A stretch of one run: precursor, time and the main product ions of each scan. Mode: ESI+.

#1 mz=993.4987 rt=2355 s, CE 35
872.979;10
873.677;18
884.883;14
907.275;16
910.771;29
920.843;10
927.754;16
929.920;11
931.747;13
933.375;52
944.013;13
947.547;100
954.809;29
960.739;9
975.323;18
976.860;19
980.116;83

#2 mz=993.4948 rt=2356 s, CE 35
865.105;12
873.097;15
884.749;23
910.735;49
933.308;67
943.988;27
947.399;95
954.859;37
955.673;13
960.378;21
973.437;15
976.827;11
979.990;100

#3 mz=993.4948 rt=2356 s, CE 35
830.774;12
873.319;37
881.619;12
907.269;12
910.587;54
917.404;15
933.312;90
947.532;60
954.835;41
963.539;15
965.278;12
974.040;21
976.896;23
977.791;19
979.930;100
981.184;12

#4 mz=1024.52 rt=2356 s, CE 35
810.322;8
811.082;2
814.592;3
852.918;2
970.486;4
992.417;4
993.524;3
1002.367;2
1005.205;9
1007.581;13
1008.200;100
1009.183;7
1010.870;2

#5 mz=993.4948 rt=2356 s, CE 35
800.489;19
836.189;24
855.496;19
873.202;20
884.733;22
910.552;45
924.962;23
927.782;20
933.133;96
946.286;23
947.441;84
954.868;56
955.725;20
960.593;25
961.286;25
977.484;61
979.975;100
980.728;21

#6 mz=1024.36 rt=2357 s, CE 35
810.199;5
814.500;3
933.955;2
970.798;2
986.883;2
992.364;4
1005.194;6
1008.133;100
1009.231;4
1010.141;3
1011.361;2

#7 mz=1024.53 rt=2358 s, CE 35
809.956;4
810.705;5
852.924;2
933.755;3
939.408;2
946.877;2
969.956;4
992.290;6
1002.400;2
1005.194;7
1007.607;6
1008.211;100
1009.532;5
1010.576;2

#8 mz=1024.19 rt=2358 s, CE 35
810.462;7
969.256;3
970.358;4
992.219;3
992.993;3
1004.817;4
1005.686;3
1008.026;100
1008.964;4
1010.074;3

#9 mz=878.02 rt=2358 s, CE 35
700.808;2
711.155;2
746.034;2
809.987;2
810.830;2
823.042;2
861.778;5
864.211;100
864.994;3
865.609;5
867.437;2

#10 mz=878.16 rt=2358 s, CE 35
662.026;3
710.928;2
776.987;2
810.243;3
851.075;2
851.779;3
853.048;3
859.950;2
861.466;10
862.243;2
863.676;4
864.298;100
865.574;4

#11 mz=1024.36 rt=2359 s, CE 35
646.444;2
746.242;2
810.305;8
933.879;2
983.873;2
992.547;7
994.765;2
1005.310;12
1008.063;100
1008.942;10
1009.547;3
1010.151;2
1010.987;3
1012.537;2

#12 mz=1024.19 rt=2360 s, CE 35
810.005;5
814.710;2
966.447;2
969.613;2
970.424;2
986.962;2
989.445;4
992.099;5
1005.090;13
1008.018;100
1009.351;5
1010.307;2

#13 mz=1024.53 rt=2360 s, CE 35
589.735;1
710.779;2
810.089;5
810.974;4
939.587;1
940.506;1
970.028;3
986.571;2
992.092;3
992.881;4
1001.385;2
1002.316;1
1005.113;6
1005.953;2
1007.548;3
1008.172;100
1009.393;4
1010.409;2

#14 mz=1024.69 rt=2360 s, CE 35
810.234;5
944.211;1
969.919;2
970.833;2
986.272;2
992.435;3
993.312;2
1001.642;2
1005.285;13
1008.193;100
1009.701;4
1010.757;3
1012.471;1

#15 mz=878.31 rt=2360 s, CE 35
640.776;2
662.008;2
746.348;3
810.968;4
843.539;2
851.920;2
853.628;3
861.822;18
863.020;2
864.311;100
865.381;4
866.217;2
867.619;2

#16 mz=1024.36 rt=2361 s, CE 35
810.183;5
934.166;2
967.303;2
986.943;2
989.223;4
992.349;6
993.275;3
1004.875;6
1005.667;3
1008.068;100
1009.156;5

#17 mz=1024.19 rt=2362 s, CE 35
710.597;3
810.064;7
967.189;2
989.586;2
992.149;2
992.972;4
1002.387;2
1005.119;13
1008.015;100
1009.059;7
1010.158;3
1011.133;3
1012.246;2

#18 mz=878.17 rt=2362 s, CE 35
662.114;5
810.197;3
815.312;2
861.815;11
864.318;100
865.445;5
866.808;2

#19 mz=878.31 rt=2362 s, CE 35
640.154;2
661.978;1
662.655;1
710.433;1
746.121;2
810.200;4
811.224;1
831.964;2
851.680;2
852.826;2
859.530;2
861.651;9
863.676;4
864.322;100
865.526;5
866.559;2

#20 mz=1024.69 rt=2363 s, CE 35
710.774;1
746.208;3
810.283;4
814.568;2
969.970;2
983.865;1
986.658;3
989.030;1
992.390;5
1001.236;2
1002.441;1
1005.233;7
1007.580;6
1008.220;100
1009.677;4
1010.847;3

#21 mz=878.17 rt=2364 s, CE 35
661.992;1
705.635;1
710.705;1
776.805;1
810.311;3
811.643;1
846.138;2
851.392;3
852.084;2
859.063;3
859.884;1
861.573;7
862.208;2
864.312;100
866.018;2
867.237;2
867.880;2

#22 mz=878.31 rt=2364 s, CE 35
599.909;2
662.221;1
742.134;1
746.043;1
810.172;1
811.436;2
832.026;1
851.768;2
861.598;7
864.365;100
866.403;3

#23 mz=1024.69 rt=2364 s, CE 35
646.286;1
710.826;1
809.947;3
810.833;2
814.816;2
967.619;2
970.487;3
992.408;4
994.712;2
1002.123;2
1004.955;6
1005.570;10
1008.128;100
1009.240;2
1010.140;2
1011.528;3

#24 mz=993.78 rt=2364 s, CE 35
873.269;22
894.775;22
910.456;32
933.219;26
939.118;28
947.312;77
954.757;38
973.365;23
980.124;100

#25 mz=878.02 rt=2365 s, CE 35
611.245;2
639.613;2
661.912;2
710.606;1
746.042;2
802.184;1
809.981;2
810.666;3
846.858;2
850.851;1
851.638;6
856.587;1
861.661;10
864.194;100
865.184;8
866.449;1
867.192;2

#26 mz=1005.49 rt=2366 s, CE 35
858.950;13
881.508;10
884.894;19
910.576;39
913.184;40
914.231;10
929.495;16
933.246;59
944.217;25
947.496;100
976.864;27
980.146;64
985.586;16
986.544;22
988.644;33
989.335;13
991.260;81

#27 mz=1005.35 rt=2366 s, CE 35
858.994;13
884.929;25
910.654;73
913.084;18
921.897;11
925.780;11
927.846;19
933.312;69
945.732;30
947.457;69
963.574;18
964.488;18
974.566;14
980.061;60
988.928;22
991.435;100

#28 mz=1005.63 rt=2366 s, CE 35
884.912;13
904.184;8
910.705;60
913.111;17
913.783;11
933.280;56
944.240;18
945.552;12
946.314;10
947.467;85
950.597;8
963.711;12
980.052;73
986.553;15
988.820;21
991.435;100

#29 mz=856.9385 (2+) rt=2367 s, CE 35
690.475;4
730.422;56
731.492;5
739.875;11
795.818;3
804.516;20
829.303;10
838.072;3
841.052;6
843.254;3
884.669;6
888.857;3
925.371;3
951.165;5
972.272;3
976.591;4
981.171;3
983.562;100
984.526;5
1266.686;4
1379.787;5
1478.718;6

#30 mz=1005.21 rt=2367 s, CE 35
859.190;15
864.125;11
910.583;51
920.559;11
930.011;24
933.133;37
942.062;14
945.978;13
947.506;100
954.969;11
963.623;14
980.066;60
982.026;12
986.089;17
988.986;19
991.231;68

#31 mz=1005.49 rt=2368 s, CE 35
888.046;17
910.589;71
913.268;18
914.106;19
921.098;17
927.957;12
929.734;21
933.235;81
947.383;82
948.028;17
950.343;16
969.949;14
978.557;12
980.155;70
984.314;12
985.887;30
986.585;19
988.894;22
991.234;100

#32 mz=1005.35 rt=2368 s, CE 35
805.187;17
859.127;13
884.817;17
910.713;37
913.578;11
933.265;37
945.786;12
947.439;61
955.509;12
977.239;13
980.079;100
986.099;17
986.813;19
988.751;47
991.267;51

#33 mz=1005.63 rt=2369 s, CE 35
884.775;16
890.712;12
910.786;73
913.222;33
914.205;13
927.605;17
930.073;30
933.425;83
944.307;16
945.614;25
947.495;99
980.019;57
980.691;27
984.199;13
985.759;14
986.656;33
988.950;37
991.478;100

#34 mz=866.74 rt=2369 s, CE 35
662.069;25
662.819;16
776.914;21
810.246;100
811.391;27
826.970;22
834.479;19
841.418;18
850.502;23
852.918;37
854.605;71

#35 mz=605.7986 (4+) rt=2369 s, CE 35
429.864;8
451.098;15
486.517;8
522.036;9
536.071;22
581.549;5
627.132;12
676.085;100
677.373;11
678.301;5
710.719;26
725.607;20
729.396;5
781.886;31
782.741;29
837.628;10
846.591;5
903.167;7
971.591;5
1947.860;5
1969.926;5
1979.606;12

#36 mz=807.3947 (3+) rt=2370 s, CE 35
391.275;13
626.939;10
675.993;31
725.559;9
729.140;14
769.130;27
775.088;100
966.795;37
967.642;10
1006.771;13
1015.817;91
1016.684;29
1065.350;33
1070.595;18
1093.190;8
1928.688;10
1940.578;18
1949.781;27
1952.143;29
1955.470;8
1975.694;12
1998.741;30

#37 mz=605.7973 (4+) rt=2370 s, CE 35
429.913;10
451.086;14
484.176;11
486.609;10
522.048;10
536.063;36
581.587;10
627.159;15
675.856;100
676.537;67
677.720;11
710.558;21
711.202;8
725.674;30
782.196;67
837.605;9
846.607;7
903.400;8
1940.228;22
1954.905;7
1966.518;8
1986.079;11

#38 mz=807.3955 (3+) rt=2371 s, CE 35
391.347;9
627.057;16
676.031;31
725.355;7
729.322;7
769.079;17
774.975;73
775.911;6
966.775;40
1006.733;18
1015.789;100
1016.669;8
1065.338;27
1070.596;19
1350.463;7
1931.285;11
1941.859;9
1963.693;11
1965.964;16
1968.250;10
1971.831;22
1985.927;24

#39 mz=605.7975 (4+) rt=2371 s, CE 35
451.085;13
483.989;5
486.592;16
522.043;5
535.984;20
581.590;5
626.895;10
627.518;5
667.339;9
676.046;100
677.513;10
710.681;23
725.452;29
726.414;5
729.273;5
782.084;46
837.718;9
846.694;7
903.128;6
1950.873;9
1987.302;7
1988.238;7

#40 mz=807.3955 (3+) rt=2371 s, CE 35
391.264;13
627.043;16
675.995;29
725.635;13
728.974;9
757.964;10
768.954;12
769.733;12
774.754;26
775.381;72
966.797;25
967.725;20
1007.370;10
1015.811;100
1016.677;37
1056.558;10
1065.093;22
1065.796;15
1070.640;17
1071.653;10
1350.567;9
1994.972;12

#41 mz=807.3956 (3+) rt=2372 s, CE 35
292.110;8
391.339;11
627.059;18
676.094;31
725.587;17
729.059;8
758.019;7
769.125;19
775.113;84
966.884;32
967.723;10
1006.713;8
1015.826;100
1016.728;27
1065.299;24
1066.075;9
1070.637;21
1071.779;9
1092.923;7
1350.559;7
1965.763;7
1998.782;7

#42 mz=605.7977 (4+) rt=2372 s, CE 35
429.931;7
451.114;12
486.355;9
521.856;4
527.105;5
536.076;23
558.527;4
581.477;8
627.147;11
667.176;5
676.069;100
677.241;16
710.825;29
725.597;30
782.187;41
783.006;6
837.682;10
846.635;7
858.476;4
903.307;7
942.499;4
1962.221;7

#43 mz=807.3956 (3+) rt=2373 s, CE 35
391.339;16
626.843;11
676.072;36
725.392;14
728.920;17
758.037;9
768.933;19
775.004;100
966.875;51
1006.830;26
1015.480;70
1016.172;92
1056.321;10
1065.009;22
1065.685;21
1070.589;22
1092.890;12
1350.714;11
1964.456;8
1984.809;10
1991.740;21
1995.205;12

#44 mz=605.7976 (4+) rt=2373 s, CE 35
451.234;10
484.133;7
486.551;9
522.055;8
535.820;9
536.513;9
627.112;10
676.071;100
677.358;6
710.624;26
725.546;20
729.442;5
782.120;36
837.593;8
903.184;6
971.604;8
1923.141;27
1940.636;13
1964.485;15
1986.675;6
1988.436;10
1990.852;6

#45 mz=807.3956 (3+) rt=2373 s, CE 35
391.348;20
627.043;20
675.955;32
676.585;24
725.162;11
726.163;11
729.207;14
769.473;20
775.098;97
775.840;23
958.057;12
966.870;37
967.724;23
1006.999;11
1015.855;100
1016.748;53
1065.255;30
1066.217;16
1070.743;23
1938.428;13
1970.922;23
1999.861;13

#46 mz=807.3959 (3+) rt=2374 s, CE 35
391.322;14
626.953;8
676.128;29
680.449;5
725.618;11
729.332;10
758.125;9
769.109;19
775.109;100
966.828;35
967.683;8
971.594;6
1006.807;15
1015.496;46
1016.212;65
1017.198;5
1065.294;27
1066.175;7
1070.645;14
1093.204;6
1350.526;5
1981.401;13

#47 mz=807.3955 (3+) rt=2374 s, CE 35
391.424;9
627.014;12
675.949;19
676.612;6
725.386;8
728.979;12
769.019;16
774.979;75
957.938;8
966.515;16
967.122;25
1006.849;15
1015.793;100
1016.601;9
1065.142;20
1065.817;7
1070.542;15
1071.595;6
1959.498;8
1962.003;10
1963.893;6
1998.331;10

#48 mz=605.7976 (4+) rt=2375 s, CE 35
429.799;6
451.242;14
484.066;9
486.514;10
527.019;4
536.011;25
581.362;6
627.088;12
667.045;5
676.017;100
677.100;4
677.859;10
710.581;27
725.619;30
782.084;47
837.525;12
846.687;8
903.108;7
971.525;5
1910.532;6
1978.091;5
1987.337;8

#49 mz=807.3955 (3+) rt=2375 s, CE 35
391.281;12
676.120;54
725.218;15
758.113;14
768.961;20
774.984;100
775.609;47
795.969;12
966.915;49
967.880;17
1006.684;22
1007.719;12
1015.498;55
1016.211;99
1017.121;19
1065.426;59
1066.238;13
1070.675;20
1350.627;11
1966.480;13
1983.490;33
1989.772;50

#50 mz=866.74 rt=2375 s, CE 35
746.066;37
810.306;100
814.515;35
834.755;35
854.641;33
855.520;29

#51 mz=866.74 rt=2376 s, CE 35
662.063;58
722.538;55
745.896;37
754.696;30
777.197;39
809.986;100
810.809;88
811.836;32
834.411;60
850.873;38
854.656;80

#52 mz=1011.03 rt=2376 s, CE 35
589.213;16
710.388;15
754.467;15
810.192;44
811.158;22
814.327;33
852.813;15
966.681;15
973.107;31
973.839;32
992.495;100
993.326;19

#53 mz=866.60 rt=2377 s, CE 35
662.208;77
746.154;62
777.024;74
795.426;36
810.005;82
810.707;100
814.857;35
826.812;34
834.532;65
853.604;41
854.613;57

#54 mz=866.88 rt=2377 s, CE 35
600.140;37
661.847;26
746.002;38
810.209;96
811.402;47
834.131;29
835.016;48
850.900;32
852.942;67
854.496;100

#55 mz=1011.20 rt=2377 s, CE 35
589.440;25
710.704;17
810.250;44
814.557;29
973.406;57
992.513;100
993.192;18

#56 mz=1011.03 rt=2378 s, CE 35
575.495;16
746.086;18
810.231;70
852.886;26
939.555;17
962.654;13
973.478;54
992.423;100
993.460;24

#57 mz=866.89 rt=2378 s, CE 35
661.848;30
754.558;32
810.050;86
810.836;100
815.128;30
834.446;58
850.526;59
853.026;75
854.559;69

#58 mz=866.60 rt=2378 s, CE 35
589.562;21
662.217;63
746.003;31
776.823;35
810.360;100
834.752;23
852.956;44
854.612;40

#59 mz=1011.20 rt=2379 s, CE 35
589.396;16
710.765;21
746.096;27
810.134;53
811.034;20
939.508;16
951.552;14
962.818;17
972.754;17
973.408;47
992.396;100
993.428;41

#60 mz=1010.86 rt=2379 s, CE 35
710.796;56
746.257;20
810.188;100
814.631;21
889.617;30
939.515;23
973.388;41
992.227;96
993.070;79

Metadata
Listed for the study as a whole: food metagenome, blank sample
Mass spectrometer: LTQ-FT (Thermo Fisher Scientific)
Sample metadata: organism: food metagenome; food: Liquid milk
Title: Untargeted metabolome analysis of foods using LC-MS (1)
